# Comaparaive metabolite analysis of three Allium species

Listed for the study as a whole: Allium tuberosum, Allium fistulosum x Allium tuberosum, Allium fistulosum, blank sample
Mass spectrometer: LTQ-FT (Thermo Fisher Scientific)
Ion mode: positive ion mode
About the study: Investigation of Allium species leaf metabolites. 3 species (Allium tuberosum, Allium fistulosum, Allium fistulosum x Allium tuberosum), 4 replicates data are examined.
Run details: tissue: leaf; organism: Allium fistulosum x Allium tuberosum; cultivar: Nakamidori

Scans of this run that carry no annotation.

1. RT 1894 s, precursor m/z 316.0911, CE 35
[298.3511, 999] | [261.0996, 770] | [287.9452, 628] | [274.7445, 490] | [273.1458, 486]
[269.8603, 428] | [242.1127, 271] | [304.7439, 202] | [279.7605, 189] | [272.0585, 180]

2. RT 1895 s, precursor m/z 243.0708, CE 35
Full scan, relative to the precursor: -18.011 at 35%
[225.1825, 999] | [201.8915, 179] | [235.1028, 105] | [235.7634, 69] | [219.8607, 45]
[197.2323, 44] | [207.0964, 35] | [234.0375, 32]

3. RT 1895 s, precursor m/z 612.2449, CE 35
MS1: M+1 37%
[344.1656, 999] | [177.1272, 341] | [450.2299, 304] | [399.2232, 292] | [398.2519, 218]
[269.1013, 199] | [449.2537, 175] | [579.2840, 102] | [181.0781, 97] | [397.2412, 95]

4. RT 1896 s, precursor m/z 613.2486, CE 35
[344.1624, 999] | [177.0614, 351] | [269.0426, 173] | [345.1324, 171] | [181.1605, 73]
[451.3327, 70] | [448.2144, 67] | [399.2449, 60] | [178.1119, 53] | [400.2656, 50]

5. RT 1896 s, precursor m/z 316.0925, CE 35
[298.2522, 999] | [301.8369, 439] | [261.0941, 404] | [270.0185, 297] | [241.2575, 259]
[280.2639, 237] | [272.8489, 227] | [288.1420, 223] | [279.0035, 188] | [284.7887, 170]

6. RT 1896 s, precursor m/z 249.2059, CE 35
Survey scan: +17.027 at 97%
[205.0898, 999] | [220.9888, 369] | [173.0225, 333] | [207.9908, 201] | [203.1567, 174]
[223.0865, 173] | [233.0008, 137] | [222.1898, 115] | [206.0351, 113] | [114.9907, 102]

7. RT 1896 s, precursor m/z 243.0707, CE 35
[225.0943, 999] | [201.8965, 352] | [196.9492, 48] | [215.2197, 44] | [187.0986, 41]
[230.8823, 32] | [234.1315, 31] | [101.9966, 30]

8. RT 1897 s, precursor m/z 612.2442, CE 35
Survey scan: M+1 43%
[344.2467, 999] | [450.2054, 644] | [399.2747, 485] | [449.2646, 385] | [398.2754, 341]
[177.1680, 296] | [579.2929, 233] | [397.2485, 195] | [269.1057, 161] | [438.2332, 97]

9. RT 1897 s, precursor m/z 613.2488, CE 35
[344.1527, 999] | [177.0483, 392] | [269.0386, 199] | [345.2181, 160] | [451.2642, 159]
[448.1720, 124] | [450.2463, 96] | [398.3493, 95] | [400.3156, 86] | [399.2679, 80]

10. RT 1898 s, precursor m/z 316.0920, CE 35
[298.2888, 999] | [288.0011, 391] | [260.9099, 254] | [297.2884, 205] | [273.2029, 191]
[280.2308, 181] | [257.0640, 169] | [299.9264, 165] | [269.9781, 153] | [279.0679, 146]

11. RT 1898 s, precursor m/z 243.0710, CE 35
[225.0926, 999] | [202.0738, 211] | [235.1800, 54] | [197.1955, 45] | [214.9028, 45]
[171.8752, 43] | [220.1165, 39] | [77.0569, 35] | [222.7419, 34] | [201.0638, 33]

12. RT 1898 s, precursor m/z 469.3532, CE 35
[453.0490, 999] | [424.9236, 841] | [454.0067, 770] | [451.1821, 573] | [459.8828, 365]
[394.9511, 319] | [452.2444, 272] | [377.1209, 239] | [426.1380, 191] | [355.0920, 165]

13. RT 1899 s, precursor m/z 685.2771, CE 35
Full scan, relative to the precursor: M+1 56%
[492.0763, 999]

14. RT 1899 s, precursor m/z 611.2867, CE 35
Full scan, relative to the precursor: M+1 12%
[398.2660, 999] | [449.1997, 946] | [448.1868, 451] | [397.2512, 438] | [578.2722, 321]
[450.3023, 229] | [399.2995, 166] | [437.1874, 151] | [195.1015, 119] | [369.3046, 114]

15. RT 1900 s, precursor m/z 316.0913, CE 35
[298.2054, 999] | [288.0842, 466] | [273.0783, 352] | [260.8990, 325] | [306.3629, 302]
[297.1443, 234] | [270.2076, 210] | [301.1425, 208] | [280.1281, 191] | [175.2240, 184]

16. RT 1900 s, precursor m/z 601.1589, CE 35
[465.1084, 999] | [378.9340, 255] | [464.4851, 118] | [583.1219, 77] | [515.0649, 65]
[363.0129, 59] | [479.1662, 58] | [318.9866, 49] | [582.3464, 44] | [360.9883, 34]

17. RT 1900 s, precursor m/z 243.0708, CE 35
[225.1274, 999] | [235.8120, 159] | [235.0437, 139] | [202.1075, 127] | [197.2258, 61]
[227.1372, 56] | [207.1223, 51] | [212.7641, 41] | [234.2620, 34] | [215.1836, 33]

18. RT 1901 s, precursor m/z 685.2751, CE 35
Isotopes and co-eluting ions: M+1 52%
[492.0908, 999] | [509.2234, 34]

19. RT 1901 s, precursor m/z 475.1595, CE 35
[415.0603, 999] | [289.1470, 268] | [387.0045, 105] | [331.1729, 99] | [320.9232, 95]
[442.4503, 62] | [429.0652, 57] | [458.8120, 49] | [457.1908, 48] | [385.9453, 36]

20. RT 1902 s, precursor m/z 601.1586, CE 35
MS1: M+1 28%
[464.9119, 999] | [378.9639, 190] | [464.2635, 95] | [318.9674, 40] | [363.1091, 36]
[515.0541, 34] | [404.8370, 32] | [360.9000, 32] | [583.2911, 31]

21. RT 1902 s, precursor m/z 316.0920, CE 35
[298.3311, 999] | [297.2104, 560] | [306.9984, 458] | [274.7635, 393] | [261.0426, 332]
[287.8212, 327] | [271.8960, 286] | [301.2050, 280] | [241.8711, 228] | [242.8452, 216]

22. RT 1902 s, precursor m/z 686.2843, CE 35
[493.1937, 999] | [492.2021, 765] | [510.1716, 51] | [509.2093, 41]

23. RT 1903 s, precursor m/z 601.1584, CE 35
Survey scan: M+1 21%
[464.9010, 999] | [378.8244, 144] | [515.0128, 41] | [318.9349, 37] | [360.9566, 36]
[582.8199, 35] | [363.0524, 35]

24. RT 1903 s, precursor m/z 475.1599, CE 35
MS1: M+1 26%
[415.0037, 999] | [289.1146, 241] | [331.2240, 83] | [320.9855, 79] | [387.0674, 60]
[442.2936, 50] | [458.9992, 43] | [442.9845, 36] | [429.0365, 31]

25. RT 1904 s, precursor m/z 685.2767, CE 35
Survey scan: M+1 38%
[492.0725, 999] | [509.2719, 57]

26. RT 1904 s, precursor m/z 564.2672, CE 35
[393.0507, 999] | [374.9097, 210] | [213.0150, 106] | [291.0479, 59] | [548.8113, 52]
[536.8570, 51] | [357.0267, 48] | [542.6694, 45] | [410.7311, 42] | [534.4399, 41]

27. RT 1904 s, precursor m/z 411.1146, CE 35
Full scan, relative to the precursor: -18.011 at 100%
[394.9695, 999] | [393.0422, 495] | [366.9333, 299] | [395.9758, 295] | [365.2763, 128]
[368.0096, 106] | [383.1370, 79] | [384.9010, 67] | [408.8539, 66] | [379.2406, 63]

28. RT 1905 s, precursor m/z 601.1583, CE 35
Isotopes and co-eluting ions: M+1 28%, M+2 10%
[464.9028, 999] | [378.9550, 168] | [318.9712, 56] | [515.0361, 49] | [362.9357, 43]
[405.0270, 35]

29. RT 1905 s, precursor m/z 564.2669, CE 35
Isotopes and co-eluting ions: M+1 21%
[393.0616, 999] | [374.8877, 249] | [212.9883, 100] | [534.3904, 81] | [542.8524, 63]
[356.8741, 63] | [471.7261, 57] | [536.7828, 57] | [410.7957, 52] | [545.8791, 45]

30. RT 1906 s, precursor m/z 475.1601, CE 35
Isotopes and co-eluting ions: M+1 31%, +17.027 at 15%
[415.0394, 999] | [289.1703, 213] | [321.0194, 108] | [331.2236, 104] | [387.0888, 102]
[429.0319, 86] | [442.5238, 75] | [459.0798, 49] | [457.2758, 42]
